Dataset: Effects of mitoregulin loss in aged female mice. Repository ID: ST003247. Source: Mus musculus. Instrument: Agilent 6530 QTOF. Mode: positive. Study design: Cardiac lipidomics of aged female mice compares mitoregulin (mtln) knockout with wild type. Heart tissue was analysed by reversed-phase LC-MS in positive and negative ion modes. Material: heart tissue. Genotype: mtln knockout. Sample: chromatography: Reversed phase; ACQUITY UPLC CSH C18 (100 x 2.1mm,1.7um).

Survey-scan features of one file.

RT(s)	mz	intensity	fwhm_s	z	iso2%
850	1001.999	2.1e3	6	-	-
850	1086.942	1.6e3	11	-	-
852	867.744	1.1e4	8	1	22
852	344.229	4.4e3	36	-	-
852	1072.928	2.0e3	10	1	-
853	911.750	3.4e3	6	-	-
853	242.285	2.7e3	31	1	-
853	893.760	2.1e4	7	1	27
853	492.406	2.1e3	16	-	-
853	772.753	1.7e3	7	1	-
854	261.131	7.0e3	16	-	-
854	858.792	5.2e3	7	1	-
854	896.771	3.4e3	4	-	-
855	998.909	1.6e4	17	1	21
855	919.781	1.4e4	6	1	-
855	937.771	2.8e3	5	-	-
855	227.206	2.1e3	11	-	-
855	663.457	2.0e3	36	-	-
855	1055.903	2.1e4	6	1	28
855	317.145	1.8e4	16	1	-
855	1157.024	1.3e4	6	1	33
855	303.130	1.3e4	14	1	-
855	1143.008	1.2e4	6	1	38
855	983.813	1.1e4	4	-	-
855	1028.868	9.4e3	7	1	37
855	331.160	8.8e3	14	1	-
855	647.461	5.5e3	16	1	18
855	750.561	5.0e3	41	-	-
855	548.505	4.6e3	15	1	-
855	239.224	4.5e3	11	-	-
855	885.804	3.2e3	3	-	-
855	1050.934	2.7e3	8	1	-
856	1036.926	2.3e4	12	1	27
856	973.762	1.1e4	13	1	-
856	1048.927	8.7e3	6	-	-
856	1062.944	7.0e3	6	1	33
856	999.780	4.0e3	7	1	-
856	765.580	3.3e3	20	-	-
856	211.193	3.1e3	13	-	-
856	391.286	3.0e3	17	-	-
856	305.157	2.6e3	14	-	-
856	835.610	1.7e3	36	-	-
857	940.833	2.0e4	5	1	-
857	225.209	5.7e3	11	-	-
857	886.839	2.1e3	5	-	-
858	992.893	4.4e3	4	1	-
858	967.868	3.7e3	3	-	-
858	478.390	3.1e3	17	-	-
858	1007.873	2.1e3	9	-	-
858	831.735	1.7e3	5	-	-
860	898.746	1.0e4	6	-	-
860	939.807	8.7e3	4	-	-
860	1688.469	7.4e3	5	1	74
860	991.842	4.6e3	5	-	-
860	242.282	2.3e3	6	-	-
860	1662.460	2.2e3	4	1	-
860	839.757	2.0e3	7	1	47
860	964.837	1.7e4	10	-	-
860	1688.490	8.3e3	5	1	66
860	1657.502	2.0e3	4	1	-
861	1683.524	7.8e3	4	1	74
861	577.514	3.0e3	5	1	-
861	751.554	2.6e3	6	-	-
861	194.117	2.1e3	8	-	-
862	195.123	1.6e4	33	-	-
862	897.729	1.5e4	6	-	-
862	918.835	6.3e3	6	1	-
862	300.145	1.9e3	38	-	-
863	577.520	3.1e3	7	1	-
863	1044.824	2.1e3	5	1	-
863	288.288	2.0e4	6	-	-
863	943.842	3.6e3	5	-	-
863	1016.859	2.6e3	10	1	-
863	603.532	2.0e3	6	1	-
864	984.887	1.5e4	12	-	-
864	256.176	4.9e3	33	-	-
864	1030.873	3.2e3	7	-	-
864	409.382	3.0e3	8	1	-
864	330.336	2.7e3	75	-	-
864	356.350	2.4e3	6	-	-
864	317.322	2.3e3	6	-	-
864	1070.829	1.8e3	4	-	-
865	239.149	1.5e4	33	1	-
865	976.890	5.3e3	6	-	-
865	663.450	1.9e3	6	-	-
865	911.824	1.4e4	3	-	-
866	371.360	3.9e3	4	-	-
867	858.798	6.9e3	5	1	-
867	1026.983	6.8e3	4	1	-
867	1338.289	4.6e3	4	-	-
867	829.750	2.7e3	11	-	-
867	832.784	2.4e3	5	1	-
867	1327.295	2.4e3	4	1	-
867	1332.308	1.8e3	6	-	-
868	914.828	7.1e3	5	1	-
868	677.689	3.1e3	6	-	-
868	1054.895	2.3e3	5	-	-
868	668.640	2.3e3	6	1	-
868	940.841	1.4e4	6	1	-
868	1055.906	4.8e3	4	-	-
868	1157.028	2.6e3	4	1	39
868	1143.017	2.3e3	5	1	45
868	776.566	2.0e3	6	1	-
869	900.806	1.8e4	14	1	-
869	874.792	1.4e4	26	1	-
869	782.760	1.8e3	3	-	-
869	813.710	1.7e3	4	-	-
870	838.792	1.8e4	6	1	21
870	1022.919	1.2e4	6	1	-
870	1036.931	1.2e4	7	1	-
870	1048.935	7.2e3	6	1	-
870	1062.947	6.6e3	7	1	-
870	983.840	6.5e3	5	-	-
870	261.132	6.1e3	27	1	-
870	1074.951	3.8e3	8	1	-
870	808.781	3.6e3	6	1	-
870	843.763	1.9e3	9	1	-
870	1030.886	1.9e4	6	1	-
870	834.795	1.7e4	5	1	22
870	895.782	1.4e4	5	-	-
870	869.764	7.4e3	5	1	31
870	305.157	1.9e3	29	-	-
871	1024.933	1.6e4	9	1	-
871	898.791	7.6e3	26	-	-
871	1100.958	2.1e3	5	1	-
871	1044.055	1.9e3	6	1	-
871	1114.975	1.7e3	6	1	-
872	848.779	4.9e3	21	1	-
872	1088.962	3.0e3	8	1	-
872	663.458	2.5e3	26	-	-
872	835.611	2.0e3	9	1	-
872	1035.888	2.0e3	4	-	-
872	816.770	1.7e3	5	-	-
873	1038.945	1.7e4	9	1	-
873	886.824	1.6e4	7	1	-
873	1056.906	4.9e3	11	1	-
873	680.485	3.2e3	26	1	-
873	873.778	2.7e3	7	-	-
873	317.326	2.3e3	26	-	-
873	968.866	2.4e4	6	1	-
873	1050.946	1.2e4	7	1	-
873	1064.960	1.0e4	6	1	-
873	888.855	6.5e3	4	1	-
873	1090.972	5.3e3	5	-	-
873	792.781	3.5e3	6	1	27
873	806.574	3.3e3	13	1	-
873	515.427	1.9e3	10	1	-
873	792.563	1.8e3	28	1	-
874	289.294	4.3e3	27	-	-
874	1009.897	4.1e3	4	-	-
874	915.797	3.2e3	3	-	-
874	358.368	2.4e3	32	-	-
874	1035.908	1.9e3	4	-	-
874	664.457	1.7e3	29	-	-
875	992.873	1.6e4	8	1	-
875	966.857	1.3e4	12	1	-
875	1018.889	7.1e3	8	1	-
875	1020.918	5.6e3	4	1	-
875	997.890	1.8e3	8	-	-
875	813.698	1.7e3	13	-	-
875	857.763	9.6e3	6	1	20
875	899.766	9.6e3	4	-	-
876	951.885	1.2e4	5	-	-
876	256.175	4.2e3	6	-	-
876	1044.902	1.7e3	9	-	-
877	288.291	2.1e4	26	-	-
877	925.775	1.2e4	4	1	-
877	1062.897	6.7e3	4	1	-
877	1089.923	2.0e3	3	-	-
877	935.828	2.4e4	6	-	-
877	1151.001	1.9e3	9	1	-
877	1177.031	1.7e3	9	-	-
878	959.880	1.6e4	4	-	-
879	912.838	1.9e4	9	1	-
879	994.888	1.1e4	14	1	-
879	830.791	2.6e3	8	1	-
879	1468.151	1.9e3	4	1	-
880	1052.963	1.1e4	8	1	-
880	856.802	3.0e3	6	-	-
880	873.780	2.8e3	8	-	-
880	1032.905	2.5e4	6	1	-
880	1066.977	9.9e3	9	1	-
880	1076.962	7.2e3	5	1	-
880	750.562	7.1e3	26	1	-
880	1090.982	6.7e3	4	1	-
880	765.581	5.5e3	26	1	-
880	1065.966	4.5e3	6	-	-
880	834.605	4.0e3	28	-	-
880	1058.924	3.9e3	12	1	-
880	806.574	3.6e3	14	-	-
880	841.755	3.5e3	8	1	-
880	338.342	1.7e3	22	-	-
881	866.823	1.2e4	6	-	-
881	900.808	1.2e4	12	-	-
881	867.815	9.7e3	4	-	-
881	810.793	7.5e3	4	-	-
881	409.386	5.6e3	4	1	-
881	868.806	4.4e3	9	-	-
881	897.791	4.3e3	5	-	-
881	478.391	4.1e3	26	-	-
